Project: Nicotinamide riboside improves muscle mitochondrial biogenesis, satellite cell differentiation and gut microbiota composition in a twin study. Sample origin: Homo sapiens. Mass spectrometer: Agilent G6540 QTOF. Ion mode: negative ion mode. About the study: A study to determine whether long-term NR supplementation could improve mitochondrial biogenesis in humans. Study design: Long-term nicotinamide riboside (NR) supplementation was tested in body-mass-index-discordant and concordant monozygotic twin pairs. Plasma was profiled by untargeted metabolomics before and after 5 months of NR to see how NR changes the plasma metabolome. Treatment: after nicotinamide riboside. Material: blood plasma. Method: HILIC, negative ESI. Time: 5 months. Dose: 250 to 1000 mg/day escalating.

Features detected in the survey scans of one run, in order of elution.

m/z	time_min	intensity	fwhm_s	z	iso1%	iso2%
534.989	6.19	8.5e2	4	-	-	-
661.001	6.19	8.1e2	51	-	-	-
550.996	6.20	9.3e2	17	-	-	-
532.999	6.20	8.8e2	11	-	-	-
374.992	6.21	1.1e3	43	-	-	-
478.992	6.21	8.9e2	4	-	-	-
518.992	6.21	8.7e2	10	-	-	-
342.986	6.22	8.7e2	26	-	-	-
540.994	6.22	8.4e2	66	-	-	-
472.996	6.22	8.1e2	13	-	-	-
248.960	6.23	9.8e2	6	-	-	-
694.995	6.24	1.0e3	9	-	-	-
534.996	6.24	9.0e2	16	-	-	-
380.994	6.24	8.1e2	16	-	-	-
341.001	6.25	1.2e3	37	-	-	-
324.993	6.25	1.1e3	27	-	-	-
360.994	6.25	9.0e2	9	-	-	-
516.995	6.25	8.9e2	17	-	-	-
508.993	6.25	7.9e2	13	-	-	-
408.994	6.26	1.2e3	84	-	-	-
468.995	6.26	1.1e3	12	-	-	-
281.037	6.26	1.1e3	3	-	-	-
333.002	6.26	9.9e2	7	-	-	-
448.999	6.26	9.2e2	24	-	-	-
230.989	6.26	9.1e2	4	-	-	-
306.998	6.26	9.1e2	11	-	-	-
318.991	6.26	8.7e2	11	-	-	-
526.996	6.26	8.3e2	14	-	-	-
402.996	6.26	8.3e2	5	-	-	-
212.996	6.26	8.0e2	10	-	-	-
502.993	6.26	7.9e2	16	-	-	-
440.997	6.27	1.2e3	33	-	-	-
390.997	6.27	1.2e3	15	-	-	-
381.103	6.27	1.1e3	2	-	-	-
454.996	6.27	1.1e3	13	-	-	-
259.001	6.27	9.1e2	9	-	-	-
334.995	6.27	8.5e2	9	-	-	-
701.004	6.27	8.5e2	18	-	-	-
655.001	6.27	8.4e2	21	-	-	-
488.995	6.27	8.3e2	28	-	-	-
370.999	6.27	8.2e2	5	-	-	-
625.003	6.27	8.1e2	6	-	-	-
338.992	6.28	1.1e3	9	-	-	-
498.997	6.28	1.0e3	43	-	-	-
368.995	6.28	9.6e2	10	-	-	-
574.994	6.28	9.4e2	11	-	-	-
396.996	6.28	9.2e2	7	-	-	-
430.999	6.28	8.6e2	9	-	-	-
605.000	6.28	8.1e2	51	-	-	-
529.009	6.28	8.0e2	13	-	-	-
473.004	6.29	1.0e3	4	-	-	-
432.997	6.29	1.0e3	17	-	-	-
689.000	6.29	9.4e2	10	-	-	-
412.994	6.29	8.8e2	5	-	-	-
420.999	6.30	9.8e2	9	-	-	-
300.994	6.30	9.7e2	15	-	-	-
368.990	6.30	9.0e2	10	-	-	-
501.002	6.30	8.9e2	4	-	-	-
478.998	6.30	8.0e2	14	-	-	-
394.986	6.31	9.5e2	7	-	-	-
458.993	6.31	8.8e2	31	-	-	-
304.990	6.31	8.8e2	11	-	-	-
388.994	6.31	8.5e2	19	-	-	-
547.003	6.31	8.4e2	9	-	-	-
466.998	6.32	8.9e2	23	-	-	-
622.992	6.33	8.1e2	25	-	-	-
482.999	6.35	8.5e2	17	-	-	-
404.999	6.35	8.1e2	9	-	-	-
394.992	6.35	8.0e2	5	-	-	-
364.992	6.36	8.3e2	2	-	-	-
480.990	6.36	8.1e2	6	-	-	-
674.999	6.37	9.3e2	26	-	-	-
131.046	6.37	9.3e2	2	-	-	-
302.990	6.37	8.4e2	42	-	-	-
386.991	6.38	8.4e2	17	-	-	-
711.990	6.39	1.1e3	10	-	-	-
1057.994	6.39	1.1e3	4	-	-	-
291.083	6.39	9.9e2	6	-	-	-
522.997	6.39	9.8e2	13	-	-	-
1382.019	6.39	9.2e2	3	1	134	40
382.997	6.39	8.7e2	42	-	-	-
434.991	6.39	8.7e2	8	-	-	-
376.995	6.39	8.3e2	6	-	-	-
1035.014	6.40	1.0e3	7	-	-	-
1058.003	6.40	9.8e2	8	-	-	-
268.986	6.40	9.5e2	15	-	-	-
424.991	6.40	9.0e2	4	-	-	-
252.992	6.40	8.4e2	20	-	-	-
549.000	6.42	9.1e2	4	-	-	-
584.999	6.42	8.5e2	31	-	-	-
507.000	6.42	8.4e2	10	-	-	-
717.001	6.42	8.2e2	28	-	-	-
334.997	6.43	9.2e2	5	-	-	-
809.006	6.43	8.2e2	18	-	-	-
643.005	6.43	8.2e2	11	-	-	-
350.993	6.44	1.1e3	29	-	-	-
1080.986	6.44	9.4e2	11	-	-	-
710.999	6.45	8.6e2	10	-	-	-
504.996	6.46	9.1e2	17	-	-	-
370.997	6.47	9.8e2	20	-	-	-
